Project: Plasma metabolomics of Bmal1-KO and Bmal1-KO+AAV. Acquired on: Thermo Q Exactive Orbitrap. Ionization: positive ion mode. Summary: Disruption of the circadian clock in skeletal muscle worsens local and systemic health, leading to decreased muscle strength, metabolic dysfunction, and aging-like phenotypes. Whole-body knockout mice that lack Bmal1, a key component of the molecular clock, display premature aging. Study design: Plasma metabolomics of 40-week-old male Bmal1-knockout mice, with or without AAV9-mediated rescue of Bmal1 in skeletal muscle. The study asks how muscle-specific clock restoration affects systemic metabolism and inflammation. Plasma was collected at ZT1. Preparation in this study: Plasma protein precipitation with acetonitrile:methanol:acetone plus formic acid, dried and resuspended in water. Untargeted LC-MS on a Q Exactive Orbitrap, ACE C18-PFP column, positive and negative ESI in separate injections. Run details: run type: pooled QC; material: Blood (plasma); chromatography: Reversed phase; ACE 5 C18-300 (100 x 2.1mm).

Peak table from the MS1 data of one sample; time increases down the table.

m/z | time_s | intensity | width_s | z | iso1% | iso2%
265.081 | 42 | 5.2e4 | 2 | - | - | -
566.585 | 42 | 5.2e4 | 1 | 2 | 58 | -
489.110 | 42 | 5.1e4 | 2 | - | - | -
767.153 | 42 | 5.1e4 | 2 | - | - | -
505.083 | 42 | 5.0e4 | 1 | - | - | -
625.083 | 42 | 5.0e4 | 1 | - | - | -
677.098 | 42 | 5.0e4 | 1 | - | - | -
710.045 | 42 | 4.8e4 | 1 | - | - | -
579.164 | 42 | 4.8e4 | 2 | - | - | -
630.177 | 42 | 4.8e4 | 1 | - | - | -
582.558 | 42 | 4.6e4 | 1 | - | - | -
421.122 | 42 | 4.4e4 | 2 | - | - | -
83.068 | 42 | 4.3e4 | 4 | - | - | -
573.069 | 42 | 4.3e4 | 1 | - | - | -
450.978 | 42 | 4.1e4 | 2 | - | - | -
652.592 | 42 | 4.0e4 | 1 | - | - | -
850.113 | 42 | 3.9e4 | 1 | - | - | -
658.032 | 42 | 3.8e4 | 1 | - | - | -
750.178 | 42 | 3.8e4 | 1 | - | - | -
851.114 | 42 | 3.7e4 | 1 | - | - | -
818.166 | 42 | 3.7e4 | 1 | - | - | -
469.043 | 42 | 3.6e4 | 1 | - | - | -
713.142 | 42 | 3.4e4 | 1 | - | - | -
197.040 | 42 | 3.4e4 | 1 | - | - | -
678.598 | 42 | 3.4e4 | 1 | - | - | -
644.606 | 42 | 3.3e4 | 1 | - | - | -
261.954 | 42 | 3.2e4 | 3 | - | - | -
167.069 | 42 | 3.1e4 | 10 | - | - | -
360.999 | 42 | 2.9e4 | 3 | - | - | -
136.073 | 42 | 2.8e4 | 5 | - | - | -
243.943 | 42 | 2.4e4 | 2 | - | - | -
266.082 | 42 | 2.3e5 | 2 | - | - | -
370.109 | 42 | 1.9e5 | 2 | - | - | -
490.110 | 42 | 1.7e5 | 2 | - | - | -
594.137 | 42 | 1.4e5 | 2 | - | - | -
475.138 | 42 | 1.2e5 | 2 | - | - | -
223.187 | 42 | 1.1e5 | 4 | - | - | -
239.161 | 42 | 9.9e4 | 5 | - | - | -
385.082 | 42 | 9.3e4 | 2 | - | - | -
474.137 | 42 | 8.9e4 | 2 | - | - | -
181.066 | 42 | 8.2e4 | 2 | - | - | -
699.166 | 42 | 8.1e4 | 2 | - | - | -
139.094 | 42 | 8.0e4 | 4 | - | - | -
527.151 | 42 | 7.9e4 | 2 | - | - | -
782.126 | 42 | 7.7e4 | 1 | - | - | -
590.045 | 42 | 7.6e4 | 2 | - | - | -
526.150 | 42 | 7.3e4 | 2 | - | - | -
209.940 | 42 | 6.8e4 | 3 | - | - | -
541.122 | 42 | 6.6e4 | 2 | - | - | -
151.130 | 42 | 6.4e4 | 4 | - | - | -
766.152 | 42 | 6.2e4 | 2 | - | - | -
221.171 | 42 | 5.0e4 | 4 | - | - | -
397.291 | 42 | 4.9e4 | 4 | - | - | -
191.105 | 42 | 4.2e4 | 4 | - | - | -
645.149 | 42 | 4.2e4 | 1 | - | - | -
834.139 | 42 | 4.2e4 | 1 | 1 | 81 | -
155.069 | 42 | 4.2e4 | 13 | - | - | -
601.080 | 42 | 3.9e4 | 1 | - | - | -
819.166 | 42 | 3.9e4 | 1 | - | - | -
610.612 | 42 | 3.8e4 | 1 | - | - | -
377.108 | 42 | 3.7e4 | 2 | - | - | -
525.147 | 42 | 3.7e4 | 2 | - | - | -
74.002 | 42 | 3.5e4 | 2 | - | - | -
584.105 | 42 | 3.3e4 | 1 | - | - | -
585.106 | 42 | 3.3e4 | 1 | - | - | -
275.161 | 42 | 2.6e4 | 3 | - | - | -
113.079 | 42 | 9.1e4 | 6 | - | - | -
107.068 | 42 | 5.5e4 | 4 | - | - | -
237.935 | 42 | 4.8e4 | 3 | - | - | -
137.078 | 42 | 4.3e4 | 4 | - | - | -
473.135 | 42 | 4.0e4 | 1 | - | - | -
177.146 | 42 | 4.0e4 | 4 | - | - | -
167.125 | 42 | 3.9e4 | 4 | - | - | -
376.973 | 42 | 3.7e4 | 3 | - | - | -
293.012 | 42 | 3.2e4 | 2 | - | - | -
93.053 | 42 | 2.6e4 | 3 | - | - | -
193.966 | 42 | 1.4e5 | 3 | - | - | -
120.099 | 42 | 6.9e4 | 4 | - | - | -
272.946 | 42 | 5.6e4 | 3 | - | - | -
153.146 | 42 | 5.1e4 | 4 | - | - | -
200.040 | 42 | 5.0e4 | 2 | - | - | -
340.107 | 42 | 5.0e4 | 1 | - | - | -
324.133 | 42 | 4.3e4 | 1 | - | - | -
259.187 | 42 | 3.6e4 | 4 | - | - | -
347.970 | 42 | 3.6e4 | 2 | - | - | -
313.967 | 42 | 3.2e4 | 2 | - | - | -
141.109 | 42 | 1.7e5 | 6 | - | - | -
272.120 | 42 | 1.4e5 | 2 | - | - | -
288.093 | 42 | 1.3e5 | 2 | - | - | -
220.106 | 42 | 9.5e4 | 2 | - | - | -
304.067 | 42 | 6.1e4 | 1 | - | - | -
250.095 | 42 | 5.8e4 | 1 | - | - | -
236.080 | 42 | 5.6e4 | 1 | - | - | -
170.956 | 42 | 5.4e4 | 4 | - | - | -
221.961 | 42 | 5.4e4 | 3 | - | - | -
167.092 | 42 | 5.2e4 | 2 | - | - | -
245.981 | 42 | 4.9e4 | 3 | - | - | -
152.946 | 42 | 4.2e4 | 4 | - | - | -
123.094 | 42 | 3.6e4 | 5 | - | - | -
149.078 | 42 | 2.1e4 | 1 | - | - | -
